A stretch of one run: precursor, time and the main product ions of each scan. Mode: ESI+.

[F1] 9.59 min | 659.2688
mz,intensity
214.1644,20
456.8363,23
489.2553,20
508.1846,47
537.2164,36
538.2205,33
581.2325,42
582.2972,25
584.2632,36
599.2609,100
600.2695,95
601.2679,27
610.2404,20
613.2457,20
627.2549,71
628.2580,48
629.2586,27
641.2714,51

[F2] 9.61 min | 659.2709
mz,intensity
526.1965,16
536.2193,14
537.2233,23
538.2275,11
540.2104,29
541.2134,14
559.2649,12
583.2655,22
599.2627,100
600.2649,77
601.2715,20
609.2397,18
612.2415,12
619.2924,18
627.2614,58
628.2653,26
641.2678,49
642.2750,20

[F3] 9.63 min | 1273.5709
mz,intensity
619.2917,10
637.3041,100
638.3060,39
639.3082,11

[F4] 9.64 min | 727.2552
mz,intensity
537.2205,5
583.2599,9
599.2623,22
600.2640,10
615.3059,6
621.2404,28
622.2470,11
623.2526,10
627.2608,16
628.2567,5
641.2699,7
652.2620,5
659.2820,100
660.2858,23
661.2853,10
681.2651,24
682.2661,7
725.4998,6

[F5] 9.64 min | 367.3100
mz,intensity
184.8918,51
204.9394,40
219.0387,48
224.9876,49
236.0499,48
250.1654,38
263.2066,42
271.0920,44
272.0990,47
275.0915,45
283.1082,53
293.0770,44
312.1135,62
321.1658,42
327.1285,42
329.2379,45
338.1286,46
341.1322,100

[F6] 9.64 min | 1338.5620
mz,intensity
470.4774,7
621.2423,12
622.2521,8
637.3040,21
638.3008,10
640.3094,11
643.2509,9
656.2393,8
659.2835,100
659.3569,12
660.2893,74
661.2913,15
662.2905,10
701.2968,42
702.2905,30
703.2372,8
703.2999,11
1004.3206,9

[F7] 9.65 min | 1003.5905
mz,intensity
659.2845,100
660.2883,41
661.2911,16

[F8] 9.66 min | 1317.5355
mz,intensity
619.2948,27
620.2996,23
621.2459,20
623.2631,10
637.3021,100
638.3106,50
639.3100,17
659.2864,25
660.2974,16
678.2577,11
681.2719,12
682.2773,17
683.3073,12
718.5340,10
722.2147,11
1110.2859,10
1248.2793,10
1317.5422,13

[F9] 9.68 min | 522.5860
mz,intensity
163.1446,61
186.9547,56
232.1282,82
255.0374,59
308.1045,74
311.2884,59
337.8387,56
351.2153,58
377.8263,62
394.6728,62
405.8539,62
448.1749,100
478.3423,61
481.3244,59
481.3724,71
484.9950,56
491.2082,65
506.0612,61

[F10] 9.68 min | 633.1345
mz,intensity
407.2250,5
422.2477,7
459.2187,6
473.2339,12
485.2345,5
486.2057,5
503.2452,10
504.2498,5
513.2275,6
515.2441,5
531.2417,5
549.2859,9
559.2709,100
560.2754,13
578.2910,5
587.2653,27
619.2922,32
620.2947,5

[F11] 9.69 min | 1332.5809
mz,intensity
224.1589,6
374.3101,7
486.2011,6
514.1481,6
566.0123,6
619.2913,17
620.2908,10
637.3008,100
638.3056,40
639.3111,15
639.4146,5
641.2812,5
643.1949,6
651.2814,6
659.2852,7
660.2744,8
695.3036,5
1285.4982,5

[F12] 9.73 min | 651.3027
mz,intensity
251.1522,71
319.2182,72
323.2198,67
359.2430,71
431.3494,66
517.2667,82
527.2296,74
547.2670,69
549.2798,100
567.2818,84
573.2811,91
574.2756,76
575.2900,81
601.2715,89
636.2961,82
643.3057,69
649.3143,75
649.4757,72

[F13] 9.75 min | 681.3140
mz,intensity
511.2156,31
516.2192,28
548.2715,41
549.2799,26
559.2741,39
586.2487,36
603.2993,83
604.2995,35
607.2924,31
608.2914,28
622.1823,26
631.2924,38
633.2722,30
635.2852,100
636.2847,39
663.3162,38
664.3208,48
679.3160,34

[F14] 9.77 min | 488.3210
mz,intensity
156.0961,56
213.1286,51
226.9534,48
227.9737,46
269.1847,48
279.0637,46
286.2816,49
288.9312,48
351.7143,61
448.3000,51
451.3217,51
477.3310,100
477.8463,71
480.3149,51
481.2841,48
485.3373,69
485.4277,47
486.2656,48

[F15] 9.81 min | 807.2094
mz,intensity
260.8449,21
327.1212,20
560.2791,30
575.2571,36
592.2620,26
603.2538,20
619.2864,20
621.2593,32
636.2812,24
653.2968,24
654.2725,20
669.1641,24
687.1833,22
731.2067,100
732.2040,36
759.1990,36
791.2260,56
792.2297,35

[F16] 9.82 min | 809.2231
mz,intensity
561.2841,7
575.2664,24
576.2663,12
603.2645,13
631.1531,10
632.1604,10
635.2818,18
636.2868,10
653.2983,10
675.1806,8
731.2078,100
732.2081,44
733.2168,9
759.2069,22
760.2008,12
791.2313,71
792.2272,28
793.2398,9

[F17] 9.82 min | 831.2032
mz,intensity
226.9538,49
548.2664,38
566.2152,38
591.2944,38
594.2706,42
600.2677,38
603.3121,43
631.3057,43
643.2791,45
653.2862,48
654.2670,52
661.2639,44
663.3100,91
675.2806,100
681.3264,74
703.3119,68
771.1942,67
799.2023,39

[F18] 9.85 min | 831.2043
mz,intensity
492.5807,42
557.2584,41
593.2807,63
593.3146,53
594.2809,48
603.2919,60
631.2806,47
643.2678,59
658.2685,65
663.3298,75
664.3264,56
671.2767,44
675.2742,90
676.2841,51
682.3285,77
685.3032,56
703.3054,100
771.2001,99

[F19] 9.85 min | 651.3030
mz,intensity
151.1137,20
171.1362,20
314.8874,20
377.3426,20
435.2492,21
489.2161,21
500.2506,28
527.2483,20
563.3079,31
567.2722,20
573.2816,100
574.2852,72
575.2838,21
601.2756,77
602.2876,44
622.2828,20
633.3056,87
634.3021,24

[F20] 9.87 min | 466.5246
mz,intensity
143.0853,46
167.0338,44
179.0709,54
179.9375,63
191.1055,51
203.1851,45
214.2518,49
242.2735,45
243.2855,48
329.2460,100
360.0763,46
375.0065,44
399.0930,52
401.2390,49
403.8066,46
420.2978,61
425.2784,53
429.3085,46

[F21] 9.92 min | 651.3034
mz,intensity
422.2467,10
459.2185,9
473.2285,9
499.2121,12
503.2407,24
515.2387,8
549.2858,26
550.2866,10
559.2693,100
560.2726,55
561.2778,25
562.2903,8
578.2850,17
579.2958,18
587.2690,35
588.2651,19
633.3036,37
634.3056,19

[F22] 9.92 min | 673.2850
mz,intensity
135.1187,38
226.9500,26
371.6910,27
429.2012,27
446.2423,25
472.8963,26
500.2174,33
508.1660,28
516.9754,29
599.2650,89
600.2690,94
601.2795,62
602.2728,31
609.2529,41
627.2545,100
628.2538,65
655.2892,62
656.2936,31

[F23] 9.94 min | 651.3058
mz,intensity
459.2155,4
473.2339,7
485.2330,4
503.2422,7
531.2361,4
549.2830,7
559.2697,100
560.2716,29
561.2789,10
579.2935,5
587.2642,22
588.2663,6
633.3068,39
634.3092,20

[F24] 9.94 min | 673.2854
mz,intensity
482.2032,18
483.2165,21
537.2206,46
538.2297,24
539.1960,16
583.2659,38
584.2682,17
599.2579,90
600.2654,100
601.2759,40
602.2742,21
609.2477,16
627.2540,84
628.2559,31
629.3067,17
634.3141,16
655.2895,71
656.2926,33

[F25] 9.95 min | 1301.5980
mz,intensity
559.2697,6
633.3065,17
634.3068,12
651.3165,100
652.3196,50
653.3234,12

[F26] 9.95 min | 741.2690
mz,intensity
329.2408,10
472.9102,15
489.3993,10
538.2333,10
581.2208,10
599.2696,17
600.2672,13
621.2422,29
622.2408,18
627.2549,11
628.2551,10
645.3054,15
648.8835,12
673.2968,100
674.3011,44
675.3019,14
695.2705,31
696.3395,10

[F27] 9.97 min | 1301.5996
mz,intensity
633.3091,24
634.3141,10
651.3179,100
652.3206,43
653.3240,17

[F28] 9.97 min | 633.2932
mz,intensity
226.9510,21
430.9150,13
459.2108,12
473.2304,12
476.2224,12
485.2302,12
486.1993,13
504.2502,12
517.2261,13
522.2986,14
531.2485,13
549.2933,14
559.2697,100
560.2753,34
587.2664,37
588.2677,13
619.2900,35
633.3018,18

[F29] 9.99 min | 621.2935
mz,intensity
373.2794,5
447.2147,7
460.2292,22
461.2323,16
473.2364,8
487.2549,6
492.2538,6
505.2244,14
515.2469,6
533.2545,10
534.2574,14
547.2748,7
561.2859,100
562.2902,35
563.2879,9
575.2707,8
593.2786,14
594.2883,6

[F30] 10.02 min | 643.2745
mz,intensity
158.9618,72
226.9515,68
255.2313,75
285.1888,68
305.1073,74
341.2053,77
351.2078,88
373.2364,70
462.2319,100
469.2099,72
473.2323,72
474.2330,68
539.2480,96
540.2450,86
540.2820,72
561.2698,72
634.8629,84
641.4250,82

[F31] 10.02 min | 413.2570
mz,intensity
149.0218,30
158.9718,25
175.1142,36
177.1322,31
183.1156,27
189.0232,26
256.0938,27
273.0755,36
277.1028,35
286.1745,29
301.1402,63
327.3020,26
349.1853,27
372.7252,27
410.4712,75
410.7362,27
411.2296,31
411.4795,100

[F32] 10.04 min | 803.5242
mz,intensity
190.0256,5
226.9508,5
241.0575,4
242.8407,4
301.1397,12
332.8300,4
362.9219,9
413.2657,100
414.2673,32
415.2698,5
496.2929,4
514.0519,5
620.2941,7
748.2017,4
791.2361,5
801.9481,4

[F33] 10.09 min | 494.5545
mz,intensity
51.9788,24
110.1043,26
157.0814,31
158.9649,42
226.9536,76
243.2883,33
270.3124,60
288.9214,30
360.3246,100
361.3330,50
362.9307,37
430.9184,26
451.3478,40
491.2483,25
491.4098,40
492.2528,39
492.4094,33
492.5551,53

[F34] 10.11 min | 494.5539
mz,intensity
158.9644,42
215.1974,45
220.0933,50
220.9345,47
226.9531,95
242.2774,60
281.0698,45
360.3329,78
362.9263,56
406.7759,43
426.1708,42
440.1551,42
447.3034,48
447.7792,44
491.4016,100
491.4513,61
492.4095,74
492.5544,99

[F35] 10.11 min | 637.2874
mz,intensity
226.9503,33
430.9125,22
449.2274,16
463.2258,20
473.2420,20
477.2379,26
478.2301,19
549.2763,19
550.2672,14
559.2705,28
560.2769,28
561.2786,22
577.2832,14
578.2896,100
579.2928,39
587.2599,14
593.3052,22
619.2892,44

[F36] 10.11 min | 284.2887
mz,intensity
90.9219,62
98.0993,86
124.0581,68
125.1334,55
139.9909,70
157.1129,67
174.9985,54
198.1503,52
210.1156,58
219.9859,68
222.0305,57
227.9205,65
237.2263,54
243.1487,57
246.9498,100
259.1000,68
278.8286,72
282.2147,67

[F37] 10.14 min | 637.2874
mz,intensity
158.9648,40
226.9513,54
362.9265,54
430.9201,49
477.2330,31
488.2637,29
549.2574,40
559.2749,100
560.2774,49
561.2925,33
564.2783,84
578.2902,100
579.2931,44
587.2466,43
591.2997,30
619.2854,87
620.2919,32
634.4431,29

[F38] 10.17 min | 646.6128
mz,intensity
312.3282,9
334.3096,100
335.3117,22
336.3167,8
559.2715,13
587.2608,8
633.3140,4

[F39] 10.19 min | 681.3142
mz,intensity
158.9633,15
493.2546,64
494.2587,16
495.2961,13
503.2398,18
521.2948,36
522.2875,14
523.2925,16
530.2565,15
565.2798,52
575.2642,30
576.2650,33
579.2965,22
580.3038,25
593.3140,49
594.3184,100
595.3188,67
621.3022,26

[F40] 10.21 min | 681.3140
mz,intensity
448.2638,7
493.2566,35
494.2622,14
521.2911,22
522.2946,10
547.2664,6
565.2789,38
566.2868,11
575.2649,15
576.2681,14
579.2943,23
593.3106,31
594.3185,100
595.3211,39
596.3207,10
621.3035,8
635.2785,14
636.2903,7

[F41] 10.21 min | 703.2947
mz,intensity
158.9619,9
226.9528,19
513.1884,12
528.2493,8
543.2709,45
544.2773,10
587.2583,46
588.2662,18
593.3114,27
594.3153,27
597.2419,8
598.2531,67
599.2565,29
600.2619,14
614.2450,20
615.2904,100
616.2981,92
617.3030,33

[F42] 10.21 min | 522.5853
mz,intensity
184.8875,69
186.8970,62
212.0925,50
252.8735,47
270.3124,49
297.8870,48
320.8620,78
360.3266,48
388.8451,48
389.1631,58
389.8544,45
410.6784,51
489.3337,49
516.2562,50
519.3207,100
519.8168,91
519.8622,53
520.5797,96

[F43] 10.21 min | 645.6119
mz,intensity
108.9312,6
156.0264,7
160.9676,8
174.0591,6
177.1185,9
238.8990,6
305.1655,7
312.3221,27
334.3063,100
335.3083,38
374.8019,6
436.8149,7
458.1726,7
557.7636,7
559.2735,10
587.2444,6
643.1373,6
643.2861,60

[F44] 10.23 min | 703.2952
mz,intensity
226.9515,10
430.9138,25
543.2703,40
544.2771,18
587.2592,33
588.2640,19
593.3088,27
594.3162,8
597.2482,13
598.2527,52
599.2594,13
600.2591,9
614.2474,16
615.2896,100
616.2980,77
617.3000,22
643.2849,16
671.2834,13

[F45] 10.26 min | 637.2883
mz,intensity
158.9665,42
226.9514,55
227.9645,18
362.9272,100
430.9130,61
461.2299,24
498.9124,22
547.2606,26
549.2458,21
560.2667,22
564.2737,34
575.3054,21
577.6805,18
578.2856,54
579.0878,19
634.4111,27
635.1647,18
635.3198,69

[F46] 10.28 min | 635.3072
mz,intensity
158.9624,18
226.9522,58
362.9242,87
430.9126,79
431.9247,22
433.2407,16
474.2359,21
533.2551,20
561.2844,100
562.2820,28
563.2932,24
564.3022,16
579.3130,16
589.2770,18
607.2874,18
619.2957,18
633.1636,18
633.4187,21

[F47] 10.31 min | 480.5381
mz,intensity
95.0808,44
123.1150,69
174.1379,58
187.1529,42
195.1047,41
206.8785,43
243.2813,61
256.3001,41
326.2936,51
343.2552,46
343.8824,42
368.9603,46
387.3983,49
437.0106,48
446.8893,54
461.2794,47
477.3344,100
478.3975,46

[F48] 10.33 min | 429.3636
mz,intensity
95.0835,12
111.1171,12
158.9630,14
161.1041,14
161.1333,14
173.0943,13
175.1127,14
203.1471,14
211.1421,14
217.1598,17
226.9517,100
257.1866,13
317.2861,16
393.3482,13
394.3557,13
411.3620,76
412.3671,26
427.2958,20

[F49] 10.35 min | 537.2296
mz,intensity
109.0995,18
138.1360,16
211.2063,16
234.1635,16
285.2752,16
290.7981,18
337.8337,15
351.2475,16
368.8874,17
406.7711,19
409.3294,100
410.3360,27
419.2532,15
453.7796,21
472.9103,19
489.2982,17
515.2072,19
533.8640,17

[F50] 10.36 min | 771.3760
mz,intensity
158.9616,8
226.9506,13
430.9057,11
498.9039,23
537.2769,11
566.8832,11
593.3032,12
609.3056,8
622.2715,10
634.8840,8
639.3542,12
640.3584,11
683.3415,100
684.3387,47
685.3453,9
686.3593,9
704.3224,8
725.3412,9

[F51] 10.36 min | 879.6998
mz,intensity
186.8316,7
226.9523,19
253.8745,5
281.0685,6
451.3507,100
452.3610,27
461.0226,6
469.3647,24
470.3622,10
476.2153,20
477.2218,8
494.5618,8
502.1947,9
521.2055,7
635.2817,26
636.2903,17
637.2861,10
646.8420,6

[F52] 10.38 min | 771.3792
mz,intensity
103.0730,9
226.9508,19
362.9253,13
429.3889,7
430.9103,32
498.9024,14
569.3126,7
570.3036,8
580.2655,6
593.3005,6
634.8878,8
639.3519,13
640.3433,9
683.3414,100
684.3432,32
685.3423,17
711.3565,8
725.3507,10

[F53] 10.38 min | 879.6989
mz,intensity
273.1830,7
336.9527,6
381.2914,6
403.7940,6
448.6579,8
451.3528,100
452.3562,42
469.3691,29
470.3630,13
476.2155,6
477.2238,14
494.5601,10
502.1890,7
515.2253,7
635.2781,10
636.2972,11
706.4022,6
813.8556,6

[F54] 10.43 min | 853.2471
mz,intensity
226.9461,20
432.9427,19
468.8122,24
548.2607,19
567.2900,38
593.3118,38
609.3060,74
610.3154,31
624.1100,20
665.2061,18
665.2998,21
748.2002,24
765.2368,28
766.2522,100
767.2437,20
767.2570,29
768.2481,20
851.2484,22

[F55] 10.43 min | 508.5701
mz,intensity
124.9883,53
166.0859,78
166.9669,47
184.8971,52
209.2355,52
226.9538,100
263.1709,65
268.3037,52
270.3157,52
285.2923,48
310.2455,48
393.3719,61
421.2367,51
427.3041,51
446.6623,47
464.2081,52
467.2319,49
506.5549,69

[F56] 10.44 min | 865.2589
mz,intensity
226.9520,15
460.2257,39
461.2280,18
462.2355,16
487.2132,10
492.2505,40
493.2502,9
505.2192,24
506.2241,9
520.2443,31
521.2491,8
534.2572,8
559.2682,40
560.2747,17
587.2626,13
619.2899,100
620.2954,63
621.3029,28

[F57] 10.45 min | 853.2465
mz,intensity
567.3050,18
568.2924,24
593.3096,31
594.3234,29
595.3400,21
596.3116,17
609.3070,30
610.3105,26
626.3434,21
638.3354,18
665.2037,22
693.2298,20
719.1664,18
751.2415,33
766.2554,100
767.2517,49
807.2111,32
851.2484,25

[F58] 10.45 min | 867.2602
mz,intensity
460.2275,37
461.2319,14
492.2515,26
493.2547,12
505.2216,10
506.2314,6
519.2401,9
520.2476,35
521.2502,6
559.2709,30
560.2732,16
561.2811,8
587.2639,9
588.2710,9
619.2920,100
620.2975,72
621.3011,20
622.3022,7

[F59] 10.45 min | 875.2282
mz,intensity
200.9506,36
200.9760,28
241.1324,29
447.1349,28
537.2493,41
592.2541,34
608.3032,29
609.3090,100
610.3141,78
631.2860,48
637.3485,44
638.3459,39
659.3260,32
660.2623,29
770.1955,42
788.2401,41
829.1981,43
873.2336,60

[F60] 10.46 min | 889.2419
mz,intensity
226.9515,19
466.2187,9
514.2263,10
515.2360,8
527.2084,72
528.2089,26
529.2177,9
541.2213,11
542.2311,100
543.2321,52
581.2464,9
611.2526,23
641.2729,88
642.2838,78
643.2858,50
644.2962,9
887.2707,11
889.2543,29

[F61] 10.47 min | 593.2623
mz,intensity
184.8906,21
252.8794,14
323.0069,14
406.2179,24
420.2352,14
421.2457,28
452.2177,18
473.3723,15
475.2418,18
488.2220,17
503.2487,100
504.2480,46
520.4781,14
537.2391,17
549.2911,63
550.2950,23
551.3006,13
566.2833,19

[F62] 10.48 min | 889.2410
mz,intensity
226.9507,17
362.9366,12
483.2195,15
514.2314,12
527.2059,59
528.2130,39
529.2228,21
541.2233,12
542.2288,61
543.2298,21
544.2447,11
574.2249,17
611.2643,21
612.2670,10
615.2697,14
641.2740,80
642.2839,100
643.2869,18

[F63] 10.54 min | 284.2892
mz,intensity
111.1133,69
119.0855,66
126.9725,57
150.9989,100
159.1150,53
170.9724,51
180.1838,57
205.0568,72
229.1390,54
234.1646,75
245.8786,51
261.8993,68
262.8974,59
266.2974,78
271.2402,54
272.9113,65
279.9131,79
282.2213,56

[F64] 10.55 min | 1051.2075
mz,intensity
226.9556,11
460.2306,16
461.2277,9
480.5390,9
492.2540,17
493.2540,13
519.2446,12
520.2491,36
521.2498,14
559.2745,24
560.2760,19
561.2820,9
587.2596,9
590.2838,10
619.2919,100
620.2965,77
621.3015,25
687.3235,10

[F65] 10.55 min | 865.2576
mz,intensity
226.9521,21
252.8751,11
320.8696,13
430.9131,18
460.2301,28
461.2367,20
492.2508,18
493.2592,12
505.2151,17
519.2321,21
520.2400,19
520.3090,13
559.2726,52
561.2650,13
588.2729,13
619.2883,100
620.2966,55
621.3032,18

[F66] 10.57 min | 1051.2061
mz,intensity
158.9657,11
226.9510,34
460.2254,17
492.2577,14
505.2223,19
520.2513,28
521.2527,13
559.2698,33
587.2538,12
590.2844,15
619.2910,100
620.2994,27
621.3022,14
641.2796,13
643.7594,10
687.3057,14
1033.2130,11
1049.2378,12

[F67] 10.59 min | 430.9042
mz,intensity
141.9871,5
158.9636,16
176.9752,4
226.7818,5
226.9509,100
227.9544,9
228.1867,4
252.8731,5
268.8968,4
320.8647,8
364.9867,4
365.3062,4
372.2817,4
428.3983,4
429.3149,6
429.3710,27

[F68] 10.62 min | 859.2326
mz,intensity
158.9660,25
226.9520,100
252.8745,33
320.8724,29
492.2120,24
494.5726,31
536.2436,28
585.2371,27
619.2850,70
658.2722,34
663.3154,29
687.3147,37
688.3067,26
703.3047,85
731.3384,32
771.1906,35
814.2198,60
815.2105,27

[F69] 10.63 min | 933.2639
mz,intensity
226.9507,22
320.8610,15
388.8486,14
422.8794,13
483.2213,17
525.2208,11
527.2044,63
528.2067,29
542.2259,80
543.2290,46
545.2362,18
611.2625,20
641.2692,39
642.2764,100
643.2817,58
644.2823,21
664.2846,12
931.2854,14

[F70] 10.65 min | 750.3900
mz,intensity
170.9845,8
191.1022,9
226.9500,26
295.2302,10
306.1741,9
321.8644,8
422.8713,9
590.1603,11
687.3016,11
693.3389,9
706.2004,8
709.3804,100
710.3842,37
710.9156,8
711.3831,46
712.3749,25
713.3975,8
748.2154,11

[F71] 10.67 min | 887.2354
mz,intensity
205.0783,8
357.2743,10
461.9709,8
483.2318,8
527.2040,10
542.2258,22
543.2250,10
551.2662,8
567.2339,11
609.2352,10
610.3174,9
639.2430,12
640.2647,100
641.2709,64
642.2775,52
643.2709,11
885.2458,12
887.2467,13

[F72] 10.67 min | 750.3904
mz,intensity
148.9383,10
150.1309,10
226.9546,15
249.1173,11
442.3095,10
478.5441,10
482.4051,10
521.2095,10
575.5142,10
588.1125,10
691.4677,12
709.3779,100
710.2889,10
710.3723,45
711.3778,55
712.3771,39
747.0294,10
748.4172,14

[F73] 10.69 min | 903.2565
mz,intensity
226.9517,41
362.9321,19
430.9150,16
466.5397,14
541.2205,47
542.2207,16
543.2265,12
555.2415,15
556.2440,70
557.2542,20
566.8828,20
634.8713,15
655.2902,100
656.2920,91
657.3012,35
770.8422,12
838.8397,11
901.2808,15

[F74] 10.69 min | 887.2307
mz,intensity
158.9666,11
226.9508,14
453.5074,11
457.3361,9
494.5595,14
495.5676,12
527.2048,33
541.2214,13
542.2375,40
544.2347,19
553.2156,14
620.4168,9
640.2712,100
641.2694,97
642.2738,65
643.2762,26
737.3970,10
885.2446,14

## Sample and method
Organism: Cyanobacteria
Instrument: maXis
Preparation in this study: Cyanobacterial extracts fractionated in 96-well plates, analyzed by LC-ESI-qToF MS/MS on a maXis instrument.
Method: LC-ESI-qToF MS/MS, maXis
Dataset: Cyanobacteria
Repository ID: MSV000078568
